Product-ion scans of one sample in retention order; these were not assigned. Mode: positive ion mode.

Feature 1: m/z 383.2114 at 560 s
big peaks, >40%: 301.213. mid-size peaks, 10-40%: 130.086, 166.131, 302.214, 323.140. small peaks, <10%: 104.991, 135.003, 173.076, 187.001, 303.865.

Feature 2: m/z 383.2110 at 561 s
big peaks, >40%: 301.214. mid-size peaks, 10-40%: 104.989, 184.889, 186.999, 215.755, 245.073, 297.279, 302.217, 340.261. small peaks, <10%: 135.119.

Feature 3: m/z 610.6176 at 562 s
big peaks, >40%: 281.297, 282.281, 299.306, 310.317, 355.070, 565.568. mid-size peaks, 10-40%: 104.990, 283.284, 327.342, 356.073.

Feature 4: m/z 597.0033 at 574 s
big peaks, >40%: 186.996. mid-size peaks, 10-40%: 104.992, 184.891, 188.001, 266.896, 269.001, 310.307, 311.314, 348.900, 595.381.

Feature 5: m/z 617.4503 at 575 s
big peaks, >40%: 184.889, 266.893, 267.895, 268.995, 371.164, 373.885, 461.302, 515.849, 540.014, 615.582.

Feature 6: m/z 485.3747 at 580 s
big peaks, >40%: 485.381. small peaks, <10%: 163.916, 173.008, 180.965, 184.891, 186.998, 217.015, 233.119, 315.868, 482.825.

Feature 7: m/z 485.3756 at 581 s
big peaks, >40%: 107.982, 165.102, 184.889, 227.204, 262.868, 268.996, 323.166, 395.337, 469.100, 483.264.

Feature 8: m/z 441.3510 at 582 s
big peaks, >40%: 441.356. small peaks, <10%: 128.909, 128.950, 133.075, 184.898, 187.001, 203.094, 226.117, 301.075, 362.315.

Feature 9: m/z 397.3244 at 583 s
big peaks, >40%: 104.992, 129.985, 148.936, 149.021, 182.090, 184.886, 207.900, 283.960, 341.319, 395.281.

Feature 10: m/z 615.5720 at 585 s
big peaks, >40%: 615.581. mid-size peaks, 10-40%: 109.105, 184.909, 186.995, 207.035, 290.199, 356.130, 385.205, 452.978, 612.466.

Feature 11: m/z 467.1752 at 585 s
big peaks, >40%: 385.183. mid-size peaks, 10-40%: 130.992, 163.148, 184.893, 226.195, 230.226, 301.204, 386.184, 387.292, 403.224.

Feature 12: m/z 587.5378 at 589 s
big peaks, >40%: 132.000, 135.114, 254.987, 255.266, 266.898, 316.941, 343.140, 366.902, 584.549, 585.530.

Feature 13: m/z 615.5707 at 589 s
big peaks, >40%: 615.578. mid-size peaks, 10-40%: 186.994, 227.197, 270.005, 346.781, 347.952, 371.167, 467.180, 526.339, 613.577.

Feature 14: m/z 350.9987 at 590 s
big peaks, >40%: 104.992, 186.997. mid-size peaks, 10-40%: 184.895, 269.008. small peaks, <10%: 122.091, 182.901, 188.039, 202.995, 266.903, 288.964.

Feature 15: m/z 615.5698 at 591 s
big peaks, >40%: 150.045, 184.885, 227.202, 264.877, 328.355, 342.341, 369.848, 371.175, 467.310, 613.353.

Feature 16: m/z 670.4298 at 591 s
big peaks, >40%: 513.259, 569.320. mid-size peaks, 10-40%: 110.107, 228.982, 383.086, 445.077, 504.263, 570.322, 625.385, 626.376.

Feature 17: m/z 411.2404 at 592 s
big peaks, >40%: 329.244. mid-size peaks, 10-40%: 166.077, 327.098, 330.254, 351.217, 353.180, 369.125, 371.173, 374.890. small peaks, <10%: 150.135.

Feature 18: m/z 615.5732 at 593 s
big peaks, >40%: 615.580. mid-size peaks, 10-40%: 269.016, 300.071, 311.136, 316.200, 356.072, 370.299, 372.184, 613.391, 613.465.

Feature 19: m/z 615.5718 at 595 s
big peaks, >40%: 613.430, 615.578. mid-size peaks, 10-40%: 184.892, 228.200, 300.320, 356.998, 371.163, 372.839, 577.890, 613.027.

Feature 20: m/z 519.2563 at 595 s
big peaks, >40%: 519.259. mid-size peaks, 10-40%: 251.049, 363.177, 517.374. small peaks, <10%: 157.102, 184.891, 269.995, 307.111, 391.102, 419.233.

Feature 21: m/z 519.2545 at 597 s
big peaks, >40%: 519.262. mid-size peaks, 10-40%: 363.173. small peaks, <10%: 100.867, 104.987, 184.894, 187.001, 307.111, 475.304, 497.836, 517.378.

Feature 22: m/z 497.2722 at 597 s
big peaks, >40%: 441.223. mid-size peaks, 10-40%: 104.988, 151.094, 184.898, 217.077, 226.880, 291.118, 385.153, 442.226, 457.322.

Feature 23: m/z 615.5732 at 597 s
big peaks, >40%: 615.580. mid-size peaks, 10-40%: 266.900, 453.158, 497.277. small peaks, <10%: 166.095, 240.106, 367.197, 478.183, 559.553, 613.473.

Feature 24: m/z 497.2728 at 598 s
big peaks, >40%: 441.221, 442.223. mid-size peaks, 10-40%: 104.994, 186.997, 251.047, 253.060, 282.207, 284.178, 440.487, 494.578.

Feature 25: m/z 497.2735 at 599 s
big peaks, >40%: 497.280. mid-size peaks, 10-40%: 441.214. small peaks, <10%: 108.077, 185.157, 189.022, 385.161, 413.275, 414.271, 442.230, 494.576.

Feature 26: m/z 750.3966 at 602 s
big peaks, >40%: 709.381, 710.385, 711.386. mid-size peaks, 10-40%: 173.160, 268.999, 361.056, 519.265, 709.476, 712.384, 713.381.

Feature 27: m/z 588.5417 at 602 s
big peaks, >40%: 519.259. mid-size peaks, 10-40%: 55.068, 226.880, 263.245, 283.290, 284.312, 310.315, 401.381, 541.335, 556.401.

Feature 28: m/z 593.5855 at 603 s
big peaks, >40%: 310.313. mid-size peaks, 10-40%: 122.095, 186.998, 269.005, 300.927, 309.323, 311.319, 327.342, 328.351, 591.381.

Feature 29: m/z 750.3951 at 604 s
big peaks, >40%: 709.375, 711.381. mid-size peaks, 10-40%: 710.382, 712.389. small peaks, <10%: 254.974, 395.317, 655.331, 709.505, 710.053, 719.023.

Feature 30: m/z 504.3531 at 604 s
big peaks, >40%: 347.180. mid-size peaks, 10-40%: 184.895, 291.118, 348.179, 403.245. small peaks, <10%: 292.124, 349.187, 404.237, 460.307, 501.380.

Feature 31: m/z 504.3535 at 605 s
big peaks, >40%: 347.180. mid-size peaks, 10-40%: 235.050, 291.119, 348.183, 403.240, 459.301. small peaks, <10%: 187.013, 292.121, 501.388, 501.427.

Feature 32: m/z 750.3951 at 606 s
big peaks, >40%: 709.382, 710.383, 711.382. mid-size peaks, 10-40%: 712.382. small peaks, <10%: 227.205, 257.189, 268.863, 289.208, 486.793, 693.359.

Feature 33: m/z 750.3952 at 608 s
big peaks, >40%: 709.381, 711.379. mid-size peaks, 10-40%: 710.388, 712.382. small peaks, <10%: 157.132, 175.131, 290.745, 321.024, 433.856, 519.253.

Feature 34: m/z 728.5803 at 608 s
big peaks, >40%: 685.435, 686.441. mid-size peaks, 10-40%: 133.086, 687.436, 711.550, 728.581. small peaks, <10%: 177.115, 341.354, 459.288, 685.526.

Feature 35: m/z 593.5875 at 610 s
big peaks, >40%: 310.310. mid-size peaks, 10-40%: 105.000, 182.966, 283.179, 306.840, 309.317, 311.312, 327.337, 328.339, 510.349.

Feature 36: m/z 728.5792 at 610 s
big peaks, >40%: 685.439. mid-size peaks, 10-40%: 686.438, 687.437. small peaks, <10%: 385.375, 493.179, 620.771, 685.272, 688.446, 703.450, 711.566.

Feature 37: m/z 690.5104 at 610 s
big peaks, >40%: 687.446, 688.450. mid-size peaks, 10-40%: 100.977, 149.038, 217.086, 276.159, 402.389, 609.438, 633.289, 686.439.

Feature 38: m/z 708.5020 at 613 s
big peaks, >40%: 495.266, 496.268, 551.330, 552.331, 607.390, 663.456, 664.457. mid-size peaks, 10-40%: 357.074, 439.206, 608.398.

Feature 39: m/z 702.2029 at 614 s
big peaks, >40%: 355.073. mid-size peaks, 10-40%: 149.047, 223.065, 266.999, 281.054, 299.062, 356.074, 359.030, 371.105, 429.091.

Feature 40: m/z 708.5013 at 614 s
big peaks, >40%: 495.266, 551.330, 607.392, 663.452. mid-size peaks, 10-40%: 439.203, 496.272, 552.329, 608.396, 664.456, 665.465.

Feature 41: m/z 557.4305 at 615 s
big peaks, >40%: 557.437. small peaks, <10%: 111.081, 129.995, 279.274, 283.293, 293.988, 367.210, 479.253, 483.419, 487.441.

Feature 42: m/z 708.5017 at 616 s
big peaks, >40%: 495.266, 551.329, 607.391, 663.455. mid-size peaks, 10-40%: 439.204, 496.270, 552.330, 608.394, 664.458. small peaks, <10%: 665.459.

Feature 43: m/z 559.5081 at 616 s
big peaks, >40%: 557.438, 559.516. small peaks, <10%: 146.079, 184.924, 203.112, 251.181, 322.915, 326.858, 371.177, 557.590.

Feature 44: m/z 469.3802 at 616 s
big peaks, >40%: 469.387. small peaks, <10%: 133.088, 164.911, 184.890, 186.886, 299.235, 323.158, 385.182, 385.319, 467.361.

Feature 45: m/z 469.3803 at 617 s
big peaks, >40%: 151.968, 184.914, 195.121, 214.059, 286.930, 326.301, 371.668, 390.261, 429.197, 436.789.

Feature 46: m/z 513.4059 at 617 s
big peaks, >40%: 104.992, 124.125, 133.088, 177.057, 177.118, 184.894, 186.998, 268.998, 291.893, 399.269.

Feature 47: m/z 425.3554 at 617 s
big peaks, >40%: 104.990, 140.109, 177.166, 186.907, 306.875, 343.140, 345.247, 359.317, 415.791, 423.198.

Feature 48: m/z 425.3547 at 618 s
big peaks, >40%: 104.992, 129.989, 181.016, 244.846, 283.166, 320.241, 324.235, 383.175, 386.182, 423.199.

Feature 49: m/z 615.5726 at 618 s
big peaks, >40%: 615.580. mid-size peaks, 10-40%: 104.993, 113.136, 133.111, 252.194, 283.273, 324.833, 371.157, 449.194, 531.342.

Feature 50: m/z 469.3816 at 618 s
big peaks, >40%: 469.386. mid-size peaks, 10-40%: 109.103, 110.882, 137.093, 171.143, 323.180, 385.177, 386.178, 467.327. small peaks, <10%: 435.348.

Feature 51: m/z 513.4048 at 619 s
big peaks, >40%: 104.992, 149.094, 171.135, 184.885, 186.992, 255.235, 270.008, 350.319, 364.191, 511.484.

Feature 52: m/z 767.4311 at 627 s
big peaks, >40%: 685.436, 686.440. mid-size peaks, 10-40%: 102.128, 519.265, 687.446, 688.442. small peaks, <10%: 129.995, 131.075, 293.998, 408.259.

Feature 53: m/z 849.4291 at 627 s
big peaks, >40%: 685.438. mid-size peaks, 10-40%: 686.438, 687.449. small peaks, <10%: 159.122, 187.000, 281.062, 331.737, 448.828, 465.742, 681.831.

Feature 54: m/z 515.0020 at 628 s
big peaks, >40%: 186.999. mid-size peaks, 10-40%: 104.993, 184.892, 188.002, 269.001. small peaks, <10%: 100.999, 147.192, 289.906, 372.900, 513.421.

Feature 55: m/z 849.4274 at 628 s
big peaks, >40%: 685.437. mid-size peaks, 10-40%: 686.440, 687.455. small peaks, <10%: 104.995, 188.140, 435.105.

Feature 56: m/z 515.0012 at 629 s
big peaks, >40%: 104.993, 186.997, 269.003. mid-size peaks, 10-40%: 184.890, 185.891, 266.893, 270.014, 513.422. small peaks, <10%: 224.880, 348.895.

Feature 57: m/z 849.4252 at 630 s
big peaks, >40%: 685.440, 686.442. mid-size peaks, 10-40%: 687.450.

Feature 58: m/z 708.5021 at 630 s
big peaks, >40%: 495.271, 551.334, 607.396, 608.400, 663.459, 664.463. mid-size peaks, 10-40%: 439.207, 496.276, 552.337, 665.464.

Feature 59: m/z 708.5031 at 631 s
big peaks, >40%: 495.271, 551.334, 607.397, 608.399, 663.460, 664.463. mid-size peaks, 10-40%: 439.207, 496.274, 552.338. small peaks, <10%: 665.467.

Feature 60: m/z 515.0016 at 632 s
big peaks, >40%: 104.993, 186.998, 269.004. mid-size peaks, 10-40%: 184.895. small peaks, <10%: 129.992, 187.998, 266.897, 266.995, 270.006, 513.407.

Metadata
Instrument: impact
Sample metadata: extract: carbon solid-phase filter; material: sea surface water; method: injection 20 uL
Project: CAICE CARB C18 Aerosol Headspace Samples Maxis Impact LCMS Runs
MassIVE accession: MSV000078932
